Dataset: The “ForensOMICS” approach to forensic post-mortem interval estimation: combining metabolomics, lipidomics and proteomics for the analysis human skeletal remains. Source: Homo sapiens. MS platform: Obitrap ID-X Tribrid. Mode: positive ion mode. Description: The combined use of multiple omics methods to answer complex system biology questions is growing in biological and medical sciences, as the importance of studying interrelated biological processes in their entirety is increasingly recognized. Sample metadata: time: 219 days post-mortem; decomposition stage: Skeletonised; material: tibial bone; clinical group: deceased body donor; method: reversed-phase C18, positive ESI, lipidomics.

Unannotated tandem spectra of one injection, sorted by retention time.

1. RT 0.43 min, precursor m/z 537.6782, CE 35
87.0471 / 63
89.0597 / 100
102.9890 / 55
119.1142 / 68
211.8923 / 62
249.2474 / 53
427.3422 / 57
438.9123 / 64

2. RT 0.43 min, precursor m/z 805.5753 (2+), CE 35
173.4591 / 100
177.1125 / 10
184.0662 / 8
325.6720 / 9
376.3349 / 8
478.4013 / 9
1077.2939 / 11
1489.5760 / 10
1494.9094 / 9
1498.1061 / 10

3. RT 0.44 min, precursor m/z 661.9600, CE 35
89.0600 / 100
208.2454 / 62
289.7368 / 53
311.1773 / 54

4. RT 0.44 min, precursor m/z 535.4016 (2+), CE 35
133.0861 / 33
173.4606 / 100
198.1525 / 11
216.5981 / 10
224.1806 / 10
271.3047 / 10
335.9382 / 11
358.8538 / 12
537.3430 / 11
643.3938 / 11

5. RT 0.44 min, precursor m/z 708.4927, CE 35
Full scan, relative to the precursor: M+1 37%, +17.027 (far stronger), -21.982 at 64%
89.0605 / 18
133.0867 / 17
383.1450 / 25
439.2083 / 42
495.2715 / 86
551.3317 / 27
607.3969 / 43
663.4603 / 33
691.4667 / 24
708.5009 / 100

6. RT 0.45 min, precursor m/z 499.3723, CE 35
89.0597 / 85
99.9634 / 42
126.1269 / 45
133.0858 / 55
164.9207 / 100
215.1418 / 43
294.8786 / 54
396.3581 / 44
426.7309 / 56
437.5035 / 51

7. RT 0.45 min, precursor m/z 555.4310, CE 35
73.0285 / 43
89.0599 / 97
112.9529 / 37
133.0862 / 100
196.8338 / 35
336.0631 / 34
510.4098 / 51
516.9660 / 39

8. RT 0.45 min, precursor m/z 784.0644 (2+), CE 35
133.0859 / 14
173.4624 / 100
181.0575 / 9
213.7601 / 9
308.8459 / 9
386.7737 / 11
892.2128 / 9
931.7144 / 11
1110.3402 / 11
1522.0623 / 22

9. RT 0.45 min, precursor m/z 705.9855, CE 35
89.0602 / 100
133.0870 / 65
143.8997 / 45
149.0305 / 43
341.7260 / 43
604.6860 / 47
644.2286 / 46
656.0471 / 46

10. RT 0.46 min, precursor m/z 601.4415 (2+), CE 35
133.0859 / 44
134.0891 / 16
173.4578 / 100
173.4676 / 16
327.2830 / 11
384.5109 / 11
416.2588 / 18
609.8048 / 11
739.2283 / 14
803.2448 / 13

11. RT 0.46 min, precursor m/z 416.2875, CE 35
141.3477 / 9
142.3568 / 11
173.4545 / 36
173.4637 / 100
246.3479 / 11
289.8712 / 12
414.7841 / 11

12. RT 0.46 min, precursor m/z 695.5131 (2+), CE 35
129.2877 / 10
133.0862 / 8
152.6868 / 9
165.4751 / 10
173.4616 / 100
180.6445 / 9
246.9373 / 12
288.2572 / 9
289.1416 / 12
500.5385 / 10

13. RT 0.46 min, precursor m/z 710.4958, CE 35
82.9778 / 30
87.0446 / 35
89.0604 / 100
107.8772 / 23
133.0870 / 63
174.9467 / 28
212.8181 / 27
432.3845 / 27
548.1538 / 28

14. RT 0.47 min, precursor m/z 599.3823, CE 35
89.0598 / 100
105.0543 / 29
112.0721 / 28
119.1180 / 29
133.0861 / 55
149.1314 / 31
262.1675 / 38
330.9293 / 31
370.6736 / 28
372.2322 / 33

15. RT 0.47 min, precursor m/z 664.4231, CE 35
89.0598 / 100
133.0861 / 54
233.1905 / 60
440.2069 / 42
496.2702 / 85
552.3338 / 61
571.1004 / 39
607.3807 / 39
608.3960 / 81
647.4402 / 65

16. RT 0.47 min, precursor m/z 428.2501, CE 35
89.0598 / 95
102.1365 / 76
104.0374 / 68
115.1087 / 72
119.1407 / 100
164.9206 / 100
264.7221 / 83
273.7539 / 75
274.2853 / 79
306.8557 / 72

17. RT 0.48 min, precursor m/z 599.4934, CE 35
79.8924 / 33
89.0598 / 100
98.0443 / 38
103.9071 / 35
133.0862 / 73
134.0900 / 42
155.1136 / 34
279.9431 / 36
562.3851 / 38
599.4965 / 59

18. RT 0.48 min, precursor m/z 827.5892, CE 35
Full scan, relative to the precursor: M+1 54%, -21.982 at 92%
112.0196 / 60
113.1292 / 51
122.0998 / 51
129.9846 / 55
134.9574 / 61
213.9053 / 75
298.8704 / 90
354.4090 / 78
548.7783 / 100

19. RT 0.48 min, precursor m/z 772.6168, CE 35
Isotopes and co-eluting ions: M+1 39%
89.0597 / 100
133.0860 / 98
187.9282 / 46
282.7646 / 48
326.7308 / 46
387.3699 / 62
427.8117 / 54
470.1874 / 59
471.1840 / 52
535.8337 / 48

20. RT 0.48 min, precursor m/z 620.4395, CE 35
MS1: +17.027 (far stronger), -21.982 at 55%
89.0598 / 42
106.1267 / 12
107.9607 / 12
121.0649 / 14
133.0860 / 19
177.1125 / 15
277.2172 / 13
321.2429 / 14
603.4120 / 42
620.4417 / 100

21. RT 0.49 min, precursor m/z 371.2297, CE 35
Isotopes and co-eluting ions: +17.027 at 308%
89.0598 / 75
104.9686 / 55
111.0441 / 47
129.0546 / 100
134.0398 / 47
143.0029 / 51
147.0653 / 93
164.9210 / 76
268.2645 / 55

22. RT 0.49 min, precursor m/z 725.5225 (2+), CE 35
133.0860 / 56
173.4618 / 100
177.1128 / 25
221.1382 / 14
434.0765 / 14
695.1000 / 15
718.5214 / 14
786.1902 / 18
1045.4146 / 13
1278.9062 / 14

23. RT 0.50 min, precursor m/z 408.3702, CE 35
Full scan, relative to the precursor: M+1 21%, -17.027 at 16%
80.9479 / 57
89.0598 / 95
164.9207 / 75
195.1227 / 100
196.1262 / 71
202.0154 / 55
205.2383 / 50
291.0749 / 48
391.7011 / 41

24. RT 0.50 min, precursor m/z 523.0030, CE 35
85.0403 / 47
89.0599 / 100
133.0864 / 75
234.1402 / 50
283.2813 / 50
314.7980 / 47
460.5423 / 51
466.5065 / 48

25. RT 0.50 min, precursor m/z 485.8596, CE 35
89.0598 / 90
133.0862 / 100
156.1332 / 42
158.1909 / 37
177.1124 / 48

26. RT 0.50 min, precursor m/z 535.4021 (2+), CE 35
133.0861 / 49
173.4533 / 19
173.4630 / 100
177.1126 / 29
221.1385 / 20
290.2484 / 10
419.2703 / 11
653.4146 / 14
685.6752 / 13
737.2199 / 19

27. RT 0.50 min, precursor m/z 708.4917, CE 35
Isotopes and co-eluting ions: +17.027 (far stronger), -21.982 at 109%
89.0602 / 22
277.2178 / 17
383.1447 / 31
439.2081 / 49
495.2713 / 72
524.0175 / 15
551.3336 / 38
607.3969 / 60
663.4605 / 63
708.4996 / 100

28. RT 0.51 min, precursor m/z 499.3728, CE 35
89.0599 / 91
95.9137 / 47
133.0861 / 92
164.9207 / 100
294.8790 / 68
337.2066 / 48
362.8676 / 57
387.8138 / 55
406.1517 / 48
413.6715 / 49

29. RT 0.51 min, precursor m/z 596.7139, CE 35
89.0599 / 100
126.8463 / 49
133.0860 / 74
168.2091 / 54
238.9798 / 57
403.4086 / 51
434.8710 / 51
437.6982 / 49
495.1144 / 47
503.0726 / 48

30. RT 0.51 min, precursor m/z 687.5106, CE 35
89.0596 / 100
122.8940 / 35
133.0860 / 50
158.1044 / 31
177.1128 / 39
232.7451 / 44
401.6887 / 35
404.0224 / 37
511.1218 / 34
592.1759 / 34

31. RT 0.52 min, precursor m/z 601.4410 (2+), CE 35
133.0860 / 42
169.1003 / 14
173.4626 / 100
177.1124 / 29
221.2236 / 13
275.1320 / 13
574.7172 / 14
670.6147 / 15
751.7716 / 15
969.8876 / 20

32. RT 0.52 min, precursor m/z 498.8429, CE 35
89.0597 / 100
133.0862 / 52
142.9772 / 36
164.9207 / 98
170.2180 / 36
177.1127 / 45
294.8786 / 87
362.8671 / 45
471.3632 / 33
472.7688 / 34

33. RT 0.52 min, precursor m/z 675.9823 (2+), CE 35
133.0862 / 23
173.4549 / 45
173.4642 / 100
221.1389 / 15
372.6789 / 14
375.3532 / 15
399.6118 / 16
745.6113 / 15
783.5108 / 18
992.9424 / 15

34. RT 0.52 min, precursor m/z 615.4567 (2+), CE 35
133.0862 / 20
173.4613 / 100
205.1787 / 9
213.0623 / 9
369.8088 / 10
501.6822 / 10
566.4194 / 11
607.2080 / 10
617.4639 / 13
918.8427 / 11

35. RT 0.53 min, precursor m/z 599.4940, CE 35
76.9216 / 34
87.0445 / 32
89.0599 / 43
101.9293 / 38
133.0862 / 100
170.0647 / 34
221.0983 / 34
421.9668 / 41
547.8793 / 34
599.4951 / 59

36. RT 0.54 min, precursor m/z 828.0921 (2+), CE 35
173.4579 / 100
173.4674 / 14
201.5073 / 8
250.4565 / 8
672.8973 / 9
837.2833 / 9
903.5201 / 8
943.3101 / 8
1077.1121 / 8
1610.1167 / 11

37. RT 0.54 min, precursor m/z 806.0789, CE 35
89.0597 / 80
99.9658 / 43
114.0504 / 40
114.0560 / 45
127.1287 / 58
133.0862 / 100
217.9534 / 68
486.2783 / 65
548.3219 / 65
723.9608 / 63

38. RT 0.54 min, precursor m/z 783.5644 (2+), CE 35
147.3394 / 30
147.3481 / 37
147.3577 / 93
147.3686 / 32
147.3777 / 31
173.4556 / 59
173.4647 / 100
321.3076 / 28
593.8591 / 32
1250.1331 / 31

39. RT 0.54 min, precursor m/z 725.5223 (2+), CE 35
133.0860 / 42
134.0896 / 8
173.4621 / 100
175.6580 / 8
177.1124 / 27
221.1385 / 7
225.1741 / 6
450.7290 / 6
454.8576 / 6
591.2183 / 7

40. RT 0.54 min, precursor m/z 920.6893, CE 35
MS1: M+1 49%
209.9908 / 91
346.4265 / 91
380.1120 / 100
417.2595 / 90
455.9545 / 89
570.9805 / 89
705.2476 / 99
739.8766 / 90
758.9468 / 91
914.5987 / 89

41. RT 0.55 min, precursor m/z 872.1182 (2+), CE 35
147.3403 / 25
147.3498 / 27
147.3596 / 51
147.3783 / 20
173.4625 / 100
321.7184 / 16
340.4480 / 17
482.5942 / 18
922.8221 / 17
1221.7162 / 19

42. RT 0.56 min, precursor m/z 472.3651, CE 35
71.5950 / 10
72.2366 / 10
90.7006 / 10
107.3925 / 10
125.6489 / 10
136.5368 / 10
164.9213 / 15
173.4598 / 100
189.6416 / 10
472.3652 / 12

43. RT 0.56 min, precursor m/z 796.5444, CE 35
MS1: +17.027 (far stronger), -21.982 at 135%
162.1541 / 22
227.2005 / 34
326.8151 / 24
367.8425 / 25
420.7327 / 29
534.2805 / 25
595.9935 / 30
630.0858 / 23
698.8209 / 26
796.5462 / 100

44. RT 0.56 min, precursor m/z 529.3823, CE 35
85.9122 / 45
89.0598 / 81
133.0863 / 100
164.9212 / 55
209.1351 / 46
219.8143 / 46
243.2735 / 45
301.7777 / 45
349.6633 / 55
475.7730 / 47

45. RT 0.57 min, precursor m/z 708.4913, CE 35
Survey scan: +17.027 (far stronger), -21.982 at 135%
89.0602 / 37
227.2029 / 22
383.1447 / 33
439.2070 / 34
495.2715 / 100
551.3318 / 35
607.3970 / 25
663.4600 / 78
691.4677 / 30
708.4999 / 100

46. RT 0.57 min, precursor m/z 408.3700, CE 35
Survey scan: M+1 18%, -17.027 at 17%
71.0855 / 54
98.1191 / 53
133.0860 / 71
192.0964 / 65
195.1227 / 100
242.2198 / 66
286.2730 / 59
318.1711 / 54
379.7167 / 63

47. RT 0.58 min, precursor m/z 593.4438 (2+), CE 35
133.0863 / 30
173.4553 / 96
173.4650 / 100
335.6559 / 23
495.3230 / 26
536.9136 / 22
686.8110 / 24
781.4437 / 25
1130.8293 / 25
1144.7562 / 27

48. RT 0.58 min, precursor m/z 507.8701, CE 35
79.9054 / 38
89.0598 / 100
111.1200 / 41
133.0859 / 85
157.8410 / 38
177.1118 / 52
255.9890 / 42
271.9992 / 36
281.2499 / 37

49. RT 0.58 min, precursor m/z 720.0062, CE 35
89.0603 / 100
89.9013 / 45
96.0892 / 46
133.0867 / 78
267.1735 / 46
563.6891 / 46

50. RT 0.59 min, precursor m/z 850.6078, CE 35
91.1282 / 46
102.9537 / 51
132.0674 / 72
140.0309 / 81
153.1750 / 68
156.1125 / 76
218.2189 / 100
272.7487 / 98
451.4315 / 98
692.0947 / 91

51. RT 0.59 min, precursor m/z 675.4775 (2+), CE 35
173.4589 / 100
177.1131 / 10
202.4883 / 7
248.0953 / 9
254.0371 / 9
323.7469 / 9
566.2340 / 8
855.4578 / 9
978.5920 / 9
1110.8645 / 8

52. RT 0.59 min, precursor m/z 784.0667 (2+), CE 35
173.4551 / 79
173.4647 / 100
242.6864 / 17
322.8070 / 17
347.1862 / 16
359.0943 / 20
488.8449 / 17
631.1761 / 18
661.8367 / 18
698.5549 / 17

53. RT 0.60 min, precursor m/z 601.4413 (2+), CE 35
133.0862 / 71
147.3573 / 69
147.3672 / 37
147.3777 / 25
173.4548 / 56
173.4643 / 100
417.2600 / 35
727.9615 / 23
731.3968 / 25
1036.9785 / 27

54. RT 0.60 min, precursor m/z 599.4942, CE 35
89.0597 / 100
127.1048 / 28
133.0860 / 62
177.1132 / 33
352.2162 / 30
438.7923 / 32
553.4246 / 35
599.4982 / 59

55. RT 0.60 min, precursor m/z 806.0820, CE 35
89.0599 / 100
119.0645 / 53
127.8866 / 52
140.1637 / 53
162.1074 / 48
171.8945 / 61
194.2419 / 49
354.9026 / 67
372.4131 / 60
585.5053 / 65

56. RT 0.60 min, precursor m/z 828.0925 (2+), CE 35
173.4584 / 100
173.4677 / 23
218.9691 / 13
227.0825 / 15
385.7069 / 12
598.6917 / 13
728.9591 / 13
743.2128 / 15
822.3425 / 15
1146.7806 / 15

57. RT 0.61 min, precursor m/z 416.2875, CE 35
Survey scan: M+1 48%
73.0286 / 67
89.0598 / 72
133.0861 / 100
185.0492 / 49
201.1492 / 49
244.1562 / 48
278.8851 / 61
294.1256 / 54
361.1366 / 48
371.2292 / 59

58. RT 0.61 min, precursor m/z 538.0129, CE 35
89.0599 / 100
103.0395 / 41
164.0781 / 41
269.7655 / 41
277.7256 / 38
319.1599 / 44
378.1430 / 39
485.4642 / 43
492.0182 / 44
532.2823 / 50

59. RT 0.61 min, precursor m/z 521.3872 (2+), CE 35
133.0864 / 10
164.9207 / 10
173.4594 / 100
173.4675 / 17
195.6903 / 9
329.1155 / 10
498.7809 / 10
504.3098 / 13
529.2910 / 12
852.7440 / 12

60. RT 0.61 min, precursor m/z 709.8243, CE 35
89.0604 / 59
133.0870 / 37
201.0613 / 25
243.7482 / 22
377.6707 / 23
496.2736 / 38
586.5941 / 25
608.4016 / 56
609.8447 / 29
664.4639 / 100
